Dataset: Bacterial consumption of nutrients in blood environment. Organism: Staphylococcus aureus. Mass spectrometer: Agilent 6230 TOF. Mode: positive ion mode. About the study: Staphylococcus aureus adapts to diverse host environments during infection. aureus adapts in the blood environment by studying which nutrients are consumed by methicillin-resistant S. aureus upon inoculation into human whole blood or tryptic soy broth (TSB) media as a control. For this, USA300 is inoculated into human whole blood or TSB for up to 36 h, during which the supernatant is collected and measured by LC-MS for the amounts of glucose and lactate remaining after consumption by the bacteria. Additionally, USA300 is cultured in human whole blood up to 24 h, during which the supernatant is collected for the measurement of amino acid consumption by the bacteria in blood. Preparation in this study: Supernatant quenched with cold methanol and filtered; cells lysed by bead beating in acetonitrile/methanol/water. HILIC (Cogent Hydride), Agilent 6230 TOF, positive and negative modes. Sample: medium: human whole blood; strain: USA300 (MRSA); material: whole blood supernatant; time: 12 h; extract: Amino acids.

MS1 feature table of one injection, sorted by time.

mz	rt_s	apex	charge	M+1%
497.264	38	7.0e3	-	-
320.251	38	6.6e3	-	-
534.432	42	7.3e3	-	-
452.382	42	6.9e3	-	-
248.964	43	8.4e3	-	-
289.994	43	6.8e3	-	-
438.030	44	1.9e4	-	-
433.075	44	1.6e4	-	-
454.005	44	1.2e4	-	-
228.033	44	9.8e3	-	-
244.010	44	7.4e3	-	-
286.080	44	6.9e3	-	-
78.055	44	6.4e3	-	-
580.329	45	1.0e4	-	-
528.412	45	9.3e3	-	-
440.223	45	8.8e3	-	-
90.086	45	8.0e3	-	-
381.207	45	7.4e3	-	-
223.080	46	2.4e4	-	-
771.152	46	7.5e3	-	-
295.214	47	1.0e4	-	-
490.234	47	9.7e3	-	-
466.334	47	8.1e3	-	-
232.031	47	7.2e3	-	-
249.059	47	6.9e3	-	-
365.174	48	1.1e4	-	-
350.150	49	9.7e3	-	-
460.310	49	6.9e3	-	-
206.142	50	9.0e3	-	-
352.120	50	7.8e3	-	-
209.170	50	6.7e3	-	-
241.111	51	8.7e3	-	-
193.151	51	6.5e3	-	-
447.336	52	3.4e4	-	-
492.323	52	1.7e4	-	-
666.688	52	1.7e4	1	46
607.347	52	1.6e4	-	-
644.552	52	9.9e3	-	-
794.608	52	7.6e3	-	-
439.269	52	7.3e3	-	-
493.333	52	6.9e3	-	-
538.342	53	3.7e4	1	31
496.308	53	2.0e4	-	-
881.351	53	1.4e4	-	-
174.142	53	1.1e4	-	-
408.184	53	8.6e3	-	-
497.289	53	8.4e3	-	-
433.319	53	7.6e3	-	-
512.280	53	7.5e3	-	-
177.150	54	3.1e4	-	-
135.106	54	2.7e4	-	-
416.317	54	2.0e4	-	-
144.121	54	1.8e4	-	-
179.161	54	1.6e4	-	-
71.050	54	1.5e4	-	-
483.277	54	8.3e3	-	-
90.063	54	8.1e3	-	-
149.121	55	2.1e4	-	-
93.091	55	2.0e4	-	-
53.003	55	8.6e3	-	-
548.361	56	2.1e4	-	-
432.314	56	1.9e4	-	-
239.165	56	9.5e3	-	-
200.185	56	8.4e3	-	-
136.117	56	7.9e3	-	-
377.327	57	3.6e4	-	-
637.313	57	3.3e4	1	40
697.361	57	2.1e4	-	-
174.135	57	2.0e4	-	-
285.100	57	1.0e4	-	-
558.465	58	3.7e4	-	-
567.459	58	3.2e4	-	-
611.491	58	2.9e4	-	-
113.132	58	2.9e4	-	-
261.205	58	2.8e4	-	-
609.473	58	2.4e4	-	-
71.085	58	2.1e4	-	-
608.473	58	1.9e4	-	-
359.316	58	1.4e4	-	-
457.332	59	3.4e4	-	-
311.109	59	2.6e4	-	-
605.451	59	2.5e4	-	-
483.374	59	2.3e4	-	-
292.078	59	2.3e4	-	-
484.393	59	2.3e4	-	-
542.437	59	2.2e4	-	-
409.364	59	2.2e4	-	-
556.442	59	2.1e4	-	-
389.275	59	1.6e4	-	-
322.275	59	1.6e4	-	-
504.408	59	1.6e4	-	-
480.369	59	1.5e4	-	-
530.405	59	1.2e4	-	-
504.342	60	2.9e4	-	-
571.465	60	2.7e4	1	49
546.412	60	2.2e4	-	-
306.253	60	1.8e4	-	-
462.333	60	1.6e4	-	-
259.200	61	2.8e4	-	-
477.358	61	2.6e4	-	-
